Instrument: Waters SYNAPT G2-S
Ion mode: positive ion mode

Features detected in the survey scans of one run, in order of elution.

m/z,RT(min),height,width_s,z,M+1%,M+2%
786.5903,21.85,4.6e2,183,-,-,-
322.2118,21.85,4.5e2,162,-,-,-
709.4414,21.85,4.1e2,45,-,-,-
461.1913,21.85,4.0e2,37,-,-,-
831.6757,21.85,3.7e2,40,-,-,-
753.2368,21.85,3.7e2,80,-,-,-
324.2296,21.85,3.4e2,28,-,-,-
570.4578,21.85,3.3e2,57,-,-,-
235.1800,21.85,3.1e2,48,-,-,-
551.4990,21.85,3.0e2,28,-,-,-
797.7367,21.85,2.9e2,25,-,-,-
468.3923,21.85,2.8e2,45,-,-,-
527.2416,21.85,2.8e2,28,-,-,-
561.3788,21.85,2.7e2,53,-,-,-
373.2177,21.85,2.1e2,32,-,-,-
804.2276,21.91,4.1e2,53,-,-,-
688.5103,21.91,3.8e2,35,-,-,-
277.1916,21.91,3.6e2,28,-,-,-
655.3784,21.91,3.6e2,28,-,-,-
298.3459,21.91,3.1e2,53,-,-,-
441.3171,21.91,3.1e2,41,-,-,-
241.2361,21.91,2.8e2,37,-,-,-
101.0606,21.91,2.8e2,41,-,-,-
347.3133,21.97,4.6e2,70,-,-,-
212.1647,21.97,4.4e2,105,-,-,-
476.3052,21.97,4.4e2,41,-,-,-
184.1809,21.97,3.5e2,32,-,-,-
496.4179,21.97,3.4e2,65,-,-,-
307.1987,21.97,3.3e2,25,-,-,-
843.6757,21.97,3.3e2,138,-,-,-
181.1582,21.97,2.9e2,45,-,-,-
649.4238,21.97,2.9e2,48,-,-,-
728.2209,22.05,6.1e2,85,-,-,-
405.2251,22.05,4.6e2,90,-,-,-
372.0627,22.05,4.6e2,33,-,-,-
271.1518,22.05,4.4e2,80,-,-,-
523.3011,22.05,4.4e2,177,-,-,-
608.3844,22.05,4.0e2,125,-,-,-
823.7538,22.05,4.0e2,65,-,-,-
224.1637,22.05,3.3e2,45,-,-,-
